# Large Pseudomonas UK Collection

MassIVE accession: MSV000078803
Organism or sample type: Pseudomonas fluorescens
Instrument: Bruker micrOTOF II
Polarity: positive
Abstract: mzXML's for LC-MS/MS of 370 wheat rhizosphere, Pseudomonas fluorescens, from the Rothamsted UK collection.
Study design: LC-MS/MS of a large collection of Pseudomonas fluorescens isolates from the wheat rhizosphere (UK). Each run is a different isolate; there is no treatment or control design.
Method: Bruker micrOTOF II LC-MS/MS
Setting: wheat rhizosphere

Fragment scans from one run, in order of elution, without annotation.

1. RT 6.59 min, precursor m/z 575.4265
295.1948[43]
469.3283[44]
470.3298[44]
571.4247[75]
572.4243[102]
573.4166[73]
575.4258[999]

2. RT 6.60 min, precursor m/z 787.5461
277.1544[47]
593.4100[57]
705.5452[88]
727.5225[260]
728.5277[130]
729.5193[62]
787.5451[999]

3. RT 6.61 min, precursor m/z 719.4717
221.0826[53]
249.0729[165]
607.3431[71]
609.3629[68]
658.4602[85]
659.4554[71]
717.4937[99]
719.4769[999]

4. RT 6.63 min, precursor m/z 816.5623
259.0953[125]
277.1098[124]
293.1731[86]
305.1035[132]
323.1139[168]
644.4114[119]
647.3771[69]
699.4767[97]
756.5359[203]
757.5447[89]
759.5008[180]
813.5601[193]
814.5518[296]
816.5606[999]

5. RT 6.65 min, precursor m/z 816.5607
259.0981[98]
277.1111[65]
305.1071[97]
316.1563[57]
323.1149[144]
362.1613[116]
644.4136[118]
704.4376[61]
756.5404[151]
757.5388[86]
759.5038[117]
813.5681[155]
814.5528[273]
816.5605[999]

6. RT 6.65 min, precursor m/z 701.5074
375.1885[47]
376.1831[39]
432.2395[26]
459.3190[102]
460.3215[35]
477.2639[36]
478.2583[17]
488.3000[27]
589.3843[109]
590.3893[55]
591.3914[18]
633.4387[16]
635.4573[23]
701.5078[999]

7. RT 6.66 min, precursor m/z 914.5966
326.1759[68]
344.1869[39]
354.1722[60]
360.1843[47]
372.1826[66]
400.1818[52]
418.1866[103]
682.4334[56]
742.4557[47]
794.5565[51]
854.5782[140]
855.5865[102]
856.5923[69]
914.5982[999]

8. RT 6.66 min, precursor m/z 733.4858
251.0920[23]
279.0878[80]
297.0966[39]
449.2143[40]
561.3403[85]
562.3445[39]
618.4000[25]
621.3625[49]
622.3730[28]
673.4651[107]
674.4683[50]
730.5236[89]
731.5222[67]
733.4891[999]

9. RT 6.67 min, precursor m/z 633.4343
409.1825[40]
411.2079[40]
521.3074[205]
522.3214[51]
523.3209[188]
524.3274[39]
631.4504[100]
633.4363[999]

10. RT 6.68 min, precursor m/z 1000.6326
358.1959[60]
368.1827[79]
380.1859[110]
386.1960[110]
398.1970[120]
404.2106[127]
426.1948[74]
444.2020[93]
940.6149[110]
941.6402[124]
942.6324[116]
997.6652[107]
998.6664[87]
1000.6368[999]

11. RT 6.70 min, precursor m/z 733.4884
233.0773[25]
251.0922[28]
261.0744[32]
279.0862[127]
297.0950[47]
449.2127[43]
561.3359[99]
562.3422[33]
617.3917[28]
673.4608[121]
674.4631[62]
730.5168[116]
731.5166[82]
733.4824[999]

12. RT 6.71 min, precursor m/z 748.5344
228.0855[29]
306.2061[27]
340.2106[35]
507.3377[32]
555.4074[28]
576.3824[96]
577.3914[37]
636.4013[41]
666.5276[49]
667.5211[31]
688.5072[188]
689.5118[121]
690.5089[31]
748.5283[999]
